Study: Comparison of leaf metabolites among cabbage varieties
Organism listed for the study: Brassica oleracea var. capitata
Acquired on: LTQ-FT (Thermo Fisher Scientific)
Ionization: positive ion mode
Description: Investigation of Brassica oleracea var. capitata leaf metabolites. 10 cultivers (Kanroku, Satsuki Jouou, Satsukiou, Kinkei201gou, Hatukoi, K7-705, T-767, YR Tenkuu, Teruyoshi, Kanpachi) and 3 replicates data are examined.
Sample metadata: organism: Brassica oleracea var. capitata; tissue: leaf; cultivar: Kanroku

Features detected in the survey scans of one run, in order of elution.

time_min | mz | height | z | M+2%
21.27 | 812.419 | 1.1e4 | - | -
21.32 | 737.228 | 3.1e4 | - | -
21.32 | 381.035 | 2.4e4 | - | -
21.32 | 818.913 | 1.7e4 | - | -
21.32 | 624.268 | 1.4e4 | - | -
21.32 | 834.907 | 1.3e4 | - | -
21.32 | 470.342 | 4.7e3 | - | -
21.35 | 1139.651 | 1.7e4 | - | -
21.35 | 142.097 | 1.3e4 | - | -
21.38 | 376.042 | 3.7e4 | - | -
21.38 | 379.043 | 9.7e3 | - | -
21.38 | 143.118 | 7.3e3 | - | -
21.42 | 495.114 | 1.7e4 | - | -
21.42 | 359.751 | 1.4e4 | - | -
21.42 | 610.305 | 8.4e3 | - | -
21.45 | 223.483 | 8.6e3 | - | -
21.45 | 1124.723 | 6.0e3 | - | -
21.48 | 269.811 | 1.1e4 | - | -
21.48 | 819.414 | 1.0e4 | - | -
21.56 | 239.211 | 9.1e3 | - | -
21.56 | 278.045 | 7.0e3 | - | -
21.60 | 446.291 | 1.6e4 | - | -
21.60 | 199.029 | 1.2e4 | - | -
21.60 | 1101.767 | 6.3e3 | - | -
21.66 | 348.164 | 2.3e4 | - | -
21.66 | 198.185 | 1.2e4 | - | -
21.66 | 609.234 | 8.7e3 | - | -
21.66 | 1119.769 | 6.1e3 | - | -
21.69 | 812.415 | 1.1e4 | - | -
21.69 | 267.236 | 7.1e3 | - | -
21.72 | 541.281 | 1.8e4 | - | -
21.72 | 294.263 | 9.4e3 | - | -
21.72 | 540.592 | 8.5e3 | - | -
21.72 | 1124.600 | 5.8e3 | - | -
21.77 | 224.185 | 1.5e4 | - | -
21.77 | 1101.736 | 7.4e3 | - | -
21.77 | 378.018 | 6.2e3 | - | -
21.77 | 1120.651 | 5.0e3 | - | -
21.80 | 195.087 | 8.6e3 | - | -
21.80 | 239.212 | 8.0e3 | - | -
21.80 | 381.025 | 6.1e3 | - | -
21.83 | 726.359 | 1.9e4 | - | -
21.87 | 249.206 | 1.6e4 | - | -
21.87 | 309.997 | 1.3e4 | - | -
21.90 | 1146.752 | 3.0e4 | - | -
21.90 | 223.476 | 8.6e3 | - | -
21.93 | 551.351 | 3.0e4 | - | -
21.93 | 382.029 | 2.4e4 | - | -
21.93 | 727.362 | 8.8e3 | - | -
21.98 | 381.035 | 3.1e4 | - | -
21.98 | 224.185 | 1.7e4 | - | -
22.01 | 142.097 | 1.1e4 | - | -
22.01 | 811.877 | 7.4e3 | - | -
22.05 | 1132.737 | 8.6e3 | - | -
22.08 | 380.038 | 1.3e4 | - | -
22.08 | 198.185 | 1.1e4 | - | -
22.11 | 308.000 | 1.5e4 | - | -
22.14 | 278.045 | 8.3e3 | - | -
22.14 | 810.954 | 6.6e3 | - | -
22.18 | 359.750 | 1.2e4 | - | -
22.18 | 540.604 | 9.2e3 | 3 | -
22.18 | 269.809 | 9.1e3 | - | -
22.18 | 379.045 | 6.8e3 | - | -
22.22 | 381.035 | 2.5e4 | - | -
22.22 | 142.097 | 9.1e3 | - | -
22.25 | 164.020 | 3.0e4 | - | -
22.25 | 1140.655 | 1.5e4 | - | -
22.25 | 539.616 | 1.2e4 | - | -
22.29 | 269.815 | 1.3e4 | - | -
22.32 | 470.356 | 3.8e4 | - | -
22.35 | 811.904 | 1.0e4 | - | -
22.41 | 551.852 | 1.5e4 | - | -
22.41 | 609.234 | 7.4e3 | - | -
22.46 | 810.452 | 1.2e4 | - | -
22.46 | 359.745 | 1.1e4 | - | -
22.46 | 609.327 | 4.7e3 | - | -
22.50 | 812.418 | 1.2e4 | - | -
22.50 | 360.149 | 7.5e3 | - | -
22.53 | 610.273 | 1.9e4 | - | -
22.53 | 382.029 | 1.9e4 | - | -
22.53 | 541.281 | 1.8e4 | - | -
22.53 | 224.185 | 1.7e4 | - | -
22.53 | 610.296 | 1.0e4 | - | -
22.53 | 640.287 | 8.2e3 | - | -
22.53 | 1118.764 | 7.0e3 | - | -
22.53 | 378.017 | 6.6e3 | - | -
22.56 | 1147.757 | 1.8e4 | - | -
22.56 | 142.097 | 1.1e4 | - | -
22.56 | 811.878 | 6.4e3 | - | -
22.59 | 249.206 | 1.6e4 | - | -
22.59 | 539.620 | 1.4e4 | - | -
22.62 | 377.032 | 1.3e4 | - | -
22.62 | 379.043 | 8.3e3 | - | -
22.62 | 1124.606 | 7.1e3 | - | -
22.66 | 353.170 | 4.1e4 | - | -
22.66 | 391.283 | 9.4e3 | - | -
22.66 | 198.185 | 7.9e3 | - | -
22.66 | 143.118 | 6.8e3 | - | -
22.66 | 376.054 | 4.7e3 | - | -
22.70 | 493.117 | 1.4e4 | - | -
22.73 | 376.042 | 4.1e4 | - | -
22.73 | 609.234 | 8.0e3 | - | -
22.73 | 810.348 | 6.7e3 | - | -
22.76 | 469.347 | 8.6e3 | - | -
22.76 | 207.159 | 6.9e3 | - | -
22.79 | 381.035 | 3.1e4 | - | -
22.79 | 382.029 | 2.0e4 | - | -
22.79 | 249.206 | 1.6e4 | - | -
22.79 | 309.997 | 1.3e4 | - | -
22.79 | 818.396 | 8.2e3 | - | -
22.83 | 781.329 | 1.7e4 | - | -
22.83 | 1101.736 | 9.2e3 | - | -
22.86 | 195.088 | 1.0e4 | - | -
22.89 | 411.138 | 4.3e4 | - | -
22.89 | 236.185 | 8.2e3 | - | -
22.93 | 306.102 | 2.6e4 | - | -
22.93 | 962.959 | 2.3e4 | 2 | -
22.93 | 683.125 | 1.9e4 | - | -
22.93 | 1495.824 | 1.8e4 | - | -
22.93 | 633.168 | 1.7e4 | - | -
22.93 | 914.318 | 1.6e4 | 1 | -
22.93 | 681.128 | 1.6e4 | - | -
22.93 | 914.349 | 1.6e4 | - | -
22.93 | 1123.598 | 1.3e4 | - | -
22.93 | 610.305 | 9.1e3 | - | -
22.93 | 378.048 | 8.0e3 | - | -
22.98 | 323.129 | 2.4e4 | - | -
22.98 | 628.227 | 1.5e4 | - | -
22.98 | 811.903 | 1.1e4 | - | -
22.98 | 320.106 | 5.9e3 | - | -
23.03 | 380.039 | 1.3e4 | - | -
23.06 | 320.112 | 4.5e4 | - | -
23.06 | 355.150 | 2.9e4 | - | -
23.06 | 225.148 | 1.8e4 | - | -
23.06 | 641.270 | 1.7e4 | - | -
23.06 | 225.147 | 9.7e3 | - | -
23.06 | 469.364 | 5.3e3 | - | -
23.10 | 469.353 | 4.6e4 | - | -
23.10 | 266.175 | 1.9e4 | - | -
23.10 | 810.452 | 8.8e3 | 2 | -
23.13 | 320.113 | 4.6e4 | - | -
23.13 | 494.116 | 3.2e4 | - | -
23.13 | 1139.651 | 1.4e4 | - | -
23.21 | 551.351 | 2.1e4 | - | -
23.21 | 382.029 | 2.0e4 | - | -
23.21 | 607.264 | 1.3e4 | - | -
23.21 | 726.358 | 1.3e4 | - | -
23.21 | 1123.717 | 8.1e3 | - | -
23.21 | 811.440 | 7.1e3 | - | -
23.24 | 811.877 | 1.3e4 | - | -
23.28 | 1102.738 | 9.2e3 | - | -
23.28 | 198.185 | 8.5e3 | - | -
23.31 | 336.106 | 2.1e4 | - | -
23.31 | 1102.620 | 1.3e4 | - | -
23.31 | 223.478 | 9.2e3 | - | -
23.34 | 376.042 | 4.1e4 | - | -
23.34 | 142.097 | 1.3e4 | - | -
23.37 | 391.041 | 3.6e4 | - | -
23.37 | 391.035 | 3.1e4 | - | -
23.37 | 999.318 | 3.0e4 | - | -
23.37 | 1119.649 | 1.4e4 | - | -
23.37 | 380.039 | 1.4e4 | - | -
23.37 | 353.131 | 1.3e4 | - | -
23.37 | 353.126 | 1.2e4 | - | -
23.40 | 944.382 | 1.6e4 | - | -
23.45 | 381.035 | 2.5e4 | - | -
23.45 | 308.000 | 1.6e4 | - | -
23.48 | 526.142 | 3.3e4 | - | -
23.48 | 610.274 | 1.3e4 | - | -
23.52 | 266.232 | 4.6e4 | - | -
23.52 | 1146.753 | 2.5e4 | - | -
23.52 | 493.117 | 1.2e4 | - | -
23.58 | 249.206 | 1.6e4 | - | -
23.58 | 1101.736 | 8.1e3 | - | -
23.61 | 492.207 | 3.4e4 | - | -
23.61 | 612.289 | 1.0e4 | - | -
23.65 | 742.220 | 1.5e4 | - | -
23.65 | 308.000 | 1.5e4 | - | -
23.65 | 309.997 | 1.2e4 | - | -
23.70 | 381.035 | 2.6e4 | - | -
23.70 | 198.185 | 1.0e4 | - | -
23.70 | 1118.764 | 8.9e3 | - | -
23.73 | 723.213 | 3.6e4 | - | -
23.73 | 224.185 | 2.1e4 | - | -
23.76 | 382.029 | 1.9e4 | - | -
23.76 | 1121.730 | 1.2e4 | - | -
23.80 | 1132.740 | 7.5e3 | - | -
23.83 | 224.185 | 2.1e4 | - | -
23.83 | 1104.705 | 1.0e4 | - | -
23.86 | 380.022 | 2.0e4 | - | -
23.86 | 810.347 | 5.1e3 | - | -
23.91 | 810.954 | 7.5e3 | - | -
23.97 | 142.097 | 1.1e4 | - | -
23.97 | 198.185 | 1.0e4 | - | -
23.97 | 223.477 | 9.1e3 | - | -
24.00 | 380.037 | 1.6e4 | - | -
24.00 | 294.263 | 1.1e4 | - | -
24.04 | 541.281 | 1.9e4 | - | -
24.04 | 381.026 | 6.1e3 | - | -
24.07 | 772.266 | 4.0e4 | 1 | -
24.07 | 381.035 | 3.1e4 | - | -
24.07 | 382.029 | 2.2e4 | - | -
24.07 | 376.021 | 6.1e3 | - | -
24.07 | 1148.758 | 5.2e3 | - | -
24.10 | 833.518 | 6.0e3 | - | -
24.15 | 818.369 | 5.2e3 | - | -
24.18 | 811.401 | 2.4e4 | - | -
24.18 | 551.853 | 1.8e4 | - | -
24.22 | 308.000 | 1.8e4 | - | -
24.22 | 539.615 | 1.3e4 | - | -
24.22 | 727.363 | 8.8e3 | - | -
24.28 | 198.185 | 1.2e4 | - | -
24.28 | 540.604 | 1.1e4 | 3 | -
24.28 | 1132.738 | 8.7e3 | - | -
24.28 | 611.264 | 5.2e3 | - | -
24.31 | 267.236 | 9.4e3 | - | -
24.31 | 223.475 | 7.4e3 | - | -
24.34 | 253.105 | 1.4e4 | - | -
24.34 | 540.928 | 7.9e3 | - | -
24.39 | 249.206 | 1.3e4 | - | -
24.39 | 611.277 | 1.2e4 | - | -
24.39 | 266.235 | 6.8e3 | - | -
24.42 | 224.185 | 1.7e4 | - | -
24.42 | 834.408 | 1.3e4 | - | -
24.45 | 1123.720 | 6.8e3 | - | -
24.52 | 501.093 | 2.7e4 | - | -
24.55 | 457.277 | 1.3e4 | - | -
24.55 | 198.185 | 1.1e4 | - | -
24.55 | 811.877 | 9.5e3 | - | -
24.58 | 142.097 | 9.1e3 | - | -
24.63 | 224.185 | 1.6e4 | - | -
24.63 | 215.850 | 1.3e4 | - | -
24.63 | 811.456 | 6.1e3 | - | -
24.66 | 459.222 | 3.9e4 | - | -
24.66 | 249.206 | 1.7e4 | - | -
24.66 | 811.903 | 1.3e4 | - | -
24.66 | 198.185 | 1.1e4 | - | -
24.66 | 811.439 | 9.6e3 | - | -
24.66 | 609.234 | 7.0e3 | - | -
24.70 | 470.356 | 3.0e4 | - | -
24.70 | 380.037 | 1.3e4 | - | -
24.70 | 812.417 | 1.2e4 | - | -
24.70 | 269.808 | 1.2e4 | - | -
24.70 | 469.347 | 9.4e3 | - | -
24.76 | 381.035 | 2.8e4 | - | -
24.76 | 382.029 | 1.9e4 | - | -
24.76 | 379.029 | 1.2e4 | - | -
24.76 | 269.812 | 1.2e4 | - | -
24.79 | 359.751 | 1.2e4 | - | -
24.79 | 818.396 | 6.8e3 | - | -
24.83 | 380.040 | 1.5e4 | - | -
24.83 | 142.097 | 1.4e4 | - | -
24.87 | 266.232 | 4.9e4 | - | -
24.91 | 224.185 | 2.2e4 | - | -
24.91 | 249.206 | 1.5e4 | - | -
24.91 | 818.369 | 9.0e3 | - | -
24.94 | 528.179 | 1.7e4 | - | -
24.94 | 376.022 | 5.4e3 | - | -
24.97 | 608.136 | 4.4e4 | - | -
24.97 | 610.273 | 1.6e4 | - | -
24.97 | 223.472 | 7.9e3 | - | -
24.97 | 611.263 | 7.5e3 | - | -
25.01 | 625.163 | 1.3e4 | - | -
25.04 | 541.281 | 1.7e4 | - | -
25.04 | 610.305 | 1.1e4 | - | -
25.07 | 495.114 | 1.8e4 | - | -
25.07 | 377.046 | 9.8e3 | - | -
25.07 | 1132.738 | 7.6e3 | - | -
25.12 | 551.351 | 2.5e4 | - | -
25.12 | 612.289 | 8.9e3 | - | -
25.12 | 1102.619 | 8.5e3 | - | -
25.15 | 380.038 | 1.2e4 | - | -
25.15 | 195.087 | 1.0e4 | - | -
25.15 | 1104.701 | 7.9e3 | - | -
25.18 | 811.902 | 1.4e4 | - | -
25.18 | 239.212 | 7.1e3 | - | -
25.18 | 378.017 | 5.7e3 | - | -
25.22 | 978.263 | 3.1e4 | 1 | -
25.25 | 493.117 | 1.4e4 | - | -
25.29 | 469.338 | 8.9e3 | - | -
25.29 | 1124.603 | 7.9e3 | - | -
25.34 | 142.097 | 1.2e4 | - | -
25.37 | 376.042 | 4.4e4 | - | -
25.37 | 812.420 | 1.2e4 | - | -
25.37 | 324.207 | 1.2e4 | - | -
25.37 | 540.938 | 9.1e3 | - | -
25.40 | 378.039 | 4.9e4 | - | -
25.40 | 224.185 | 2.0e4 | - | -
25.40 | 382.028 | 1.9e4 | - | -
25.43 | 610.211 | 1.6e4 | - | -
25.43 | 559.341 | 6.1e3 | - | -
25.47 | 810.954 | 9.9e3 | - | -
25.47 | 540.592 | 5.1e3 | - | -
25.50 | 266.232 | 4.2e4 | - | -
25.50 | 223.474 | 1.2e4 | - | -
25.50 | 378.017 | 6.4e3 | - | -
25.55 | 707.186 | 2.4e4 | - | -
25.58 | 459.304 | 2.2e4 | - | -
25.58 | 707.204 | 1.3e4 | - | -
25.58 | 1101.736 | 1.1e4 | - | -
25.58 | 834.908 | 7.2e3 | - | -
25.62 | 382.029 | 2.1e4 | - | -
25.62 | 224.185 | 1.9e4 | - | -
25.62 | 737.193 | 8.5e3 | - | -
25.68 | 541.281 | 2.0e4 | - | -
25.68 | 1104.709 | 7.5e3 | - | -
25.71 | 738.231 | 2.5e4 | - | -
25.71 | 978.323 | 2.1e4 | - | -
25.71 | 142.097 | 1.0e4 | - | -
25.76 | 359.751 | 1.3e4 | - | -
25.76 | 1118.764 | 1.1e4 | - | -
25.76 | 223.472 | 9.1e3 | - | -
25.79 | 812.419 | 1.4e4 | - | -
25.79 | 224.185 | 1.3e4 | - | -
25.79 | 469.339 | 7.1e3 | - | -
25.83 | 539.603 | 1.2e4 | - | -
25.86 | 249.206 | 1.4e4 | - | -
25.86 | 380.037 | 1.4e4 | - | -
25.86 | 198.185 | 1.2e4 | - | -
25.86 | 810.453 | 9.6e3 | - | -
25.86 | 1120.656 | 6.1e3 | - | -
25.89 | 294.264 | 8.5e3 | - | -
25.93 | 707.217 | 1.6e4 | - | -
25.93 | 309.997 | 1.4e4 | - | -
26.01 | 382.029 | 2.4e4 | - | -
26.01 | 224.185 | 1.6e4 | - | -
26.04 | 612.288 | 1.3e4 | - | -
26.04 | 834.406 | 1.1e4 | - | -
26.04 | 376.021 | 6.7e3 | - | -
26.07 | 540.938 | 1.4e4 | - | -
26.07 | 811.877 | 8.5e3 | - | -
26.11 | 610.274 | 2.1e4 | - | -
26.11 | 198.185 | 8.1e3 | - | -
26.14 | 818.412 | 2.2e4 | - | -
26.14 | 306.097 | 1.5e4 | - | -
26.19 | 340.212 | 2.8e4 | - | -
26.19 | 199.029 | 1.4e4 | - | -
26.22 | 380.022 | 2.3e4 | - | -
26.25 | 382.029 | 2.3e4 | - | -
26.28 | 430.170 | 3.5e4 | - | -
26.28 | 541.280 | 2.3e4 | - | -
26.28 | 142.097 | 1.2e4 | - | -
26.28 | 198.185 | 1.1e4 | - | -
26.32 | 381.035 | 2.5e4 | - | -
26.32 | 199.029 | 1.2e4 | - | -
26.32 | 1119.766 | 1.0e4 | - | -
26.32 | 613.210 | 6.9e3 | - | -
26.35 | 1147.756 | 1.3e4 | - | -
26.40 | 382.028 | 1.6e4 | - | -
26.40 | 579.270 | 7.4e3 | - | -
26.43 | 224.185 | 3.4e4 | - | -
26.43 | 602.310 | 2.6e4 | - | -
26.47 | 241.074 | 8.7e3 | - | -
26.50 | 224.185 | 4.6e4 | - | -
26.53 | 207.159 | 1.4e4 | - | -
26.53 | 626.278 | 7.5e3 | - | -
26.56 | 610.296 | 1.4e4 | - | -
26.56 | 142.097 | 1.1e4 | - | -
26.56 | 199.029 | 1.0e4 | - | -
26.56 | 833.517 | 9.8e3 | - | -
26.56 | 469.339 | 8.9e3 | - | -
26.61 | 811.903 | 1.5e4 | - | -
26.68 | 1121.732 | 1.3e4 | - | -
26.68 | 811.876 | 9.5e3 | - | -
26.71 | 381.035 | 2.8e4 | - | -
26.71 | 978.322 | 2.0e4 | - | -
26.78 | 267.236 | 1.1e4 | - | -
26.83 | 308.000 | 1.6e4 | - | -
26.86 | 469.339 | 1.0e4 | - | -
26.86 | 223.468 | 7.0e3 | - | -
26.93 | 382.029 | 2.1e4 | - | -
26.93 | 198.185 | 1.3e4 | - | -
26.93 | 469.361 | 7.6e3 | - | -
26.96 | 199.029 | 1.1e4 | - | -
27.01 | 380.037 | 1.5e4 | - | -
27.04 | 540.938 | 7.3e3 | - | -
27.07 | 381.035 | 3.2e4 | - | -
27.11 | 249.206 | 1.6e4 | - | -
27.14 | 224.185 | 1.7e4 | - | -
27.14 | 309.997 | 1.4e4 | - | -
27.14 | 1104.706 | 1.1e4 | - | -
27.14 | 223.470 | 1.0e4 | - | -
27.14 | 611.264 | 8.1e3 | - | -
27.14 | 818.395 | 6.7e3 | - | -
27.17 | 378.017 | 7.0e3 | - | -
27.22 | 495.114 | 1.7e4 | - | -
27.22 | 198.185 | 1.4e4 | - | -
27.22 | 540.621 | 7.6e3 | - | -
27.26 | 308.000 | 1.4e4 | - | -
27.29 | 843.453 | 1.1e4 | - | -
27.35 | 142.097 | 9.6e3 | - | -
27.39 | 309.997 | 1.4e4 | - | -
27.39 | 834.406 | 9.7e3 | - | -
27.43 | 539.622 | 1.5e4 | - | -
27.43 | 1104.705 | 8.5e3 | - | -
27.43 | 1101.766 | 5.6e3 | - | -
27.47 | 249.206 | 1.6e4 | - | -
27.47 | 1123.720 | 8.2e3 | - | -
27.47 | 469.347 | 6.8e3 | - | -
27.50 | 833.517 | 1.4e4 | - | -
